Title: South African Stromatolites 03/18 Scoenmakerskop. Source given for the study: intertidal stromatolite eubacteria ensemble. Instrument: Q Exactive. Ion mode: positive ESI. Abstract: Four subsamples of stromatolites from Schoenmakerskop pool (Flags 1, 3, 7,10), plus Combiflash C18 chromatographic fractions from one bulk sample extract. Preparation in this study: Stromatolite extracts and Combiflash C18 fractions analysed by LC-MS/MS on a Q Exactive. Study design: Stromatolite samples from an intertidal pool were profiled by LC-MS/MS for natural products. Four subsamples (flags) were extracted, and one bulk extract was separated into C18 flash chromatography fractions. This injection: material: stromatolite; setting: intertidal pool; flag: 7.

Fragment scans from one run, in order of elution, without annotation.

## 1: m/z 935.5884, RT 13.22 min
mz: 453.230,493.226,511.235,523.235,524.240,525.250,555.265,565.246,569.241,583.256,584.262,597.272,614.272,615.281,656.285,657.293,893.580,935.590
abundance: 5,4,9,19,6,11,6,14,9,13,5,36,7,13,100,72,7,61

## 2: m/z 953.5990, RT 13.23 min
mz: 89.860,253.134,258.166,276.308,280.333,307.992,402.280,523.236,533.218,551.232,579.223,583.255,611.250,643.278,953.593
abundance: 3,13,4,3,3,4,4,12,9,14,32,10,37,100,26

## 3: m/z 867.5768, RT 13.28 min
mz: 507.278,521.295,551.273,567.332,577.322,594.321,595.329,867.582
abundance: 6,6,10,7,4,24,100,62

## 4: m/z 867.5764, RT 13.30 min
mz: 507.278,521.291,551.273,567.338,577.321,594.322,595.329,867.581
abundance: 5,4,13,7,3,23,100,64

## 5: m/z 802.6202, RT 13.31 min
mz: 95.086,104.107,140.068,236.151,377.305,417.297,681.542,685.536,715.548,740.619,802.620
abundance: 4,6,78,5,5,26,100,9,27,8,77

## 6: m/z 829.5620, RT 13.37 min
mz: 463.212,477.229,509.253,517.260,523.271,550.258,551.266,829.560
abundance: 3,3,9,5,7,18,100,61

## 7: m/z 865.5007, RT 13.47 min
mz: 95.086,202.788,266.893,270.986,285.718,288.997,301.210,327.228,329.028,339.289,340.293,420.960,466.270,583.253,587.276,609.269,847.566,865.505
abundance: 2,2,1,11,2,2,3,3,19,4,4,1,1,36,2,25,3,100

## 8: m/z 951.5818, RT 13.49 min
mz: 83.086,448.227,463.213,475.212,476.216,501.226,508.244,517.225,535.233,536.240,561.251,563.229,573.214,577.244,605.240,622.243,623.251,655.280
abundance: 5,6,6,24,5,8,5,18,30,11,6,20,10,43,57,10,100,12

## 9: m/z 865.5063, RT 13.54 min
mz: 95.086,198.964,228.975,270.987,288.998,301.213,327.229,329.029,339.289,340.293,453.191,527.228,583.254,586.245,587.244,604.538,609.269,865.507
abundance: 2,2,2,8,4,3,3,17,5,3,2,3,31,5,7,2,22,100

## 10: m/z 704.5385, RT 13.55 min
mz: 113.060,363.250,375.251,377.265,617.476,630.507,704.541
abundance: 7,4,4,3,100,23,62

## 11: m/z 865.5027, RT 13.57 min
mz: 95.086,139.037,228.975,270.986,288.996,301.211,327.229,329.029,339.288,340.294,583.254,587.247,604.534,609.270,672.821,753.508,847.565,865.505
abundance: 2,2,2,11,3,4,3,18,4,2,33,4,4,16,2,2,3,100

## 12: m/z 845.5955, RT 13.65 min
mz: 421.239,479.241,493.260,494.267,507.277,566.289,567.298,617.514,618.519,619.516,845.593
abundance: 12,5,7,11,4,21,100,8,3,10,80

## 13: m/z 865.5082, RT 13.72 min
mz: 198.965,270.986,286.982,288.998,301.212,327.227,329.028,339.289,340.294,583.253,609.268,682.508,865.508
abundance: 2,11,1,2,2,3,16,1,1,33,20,1,100
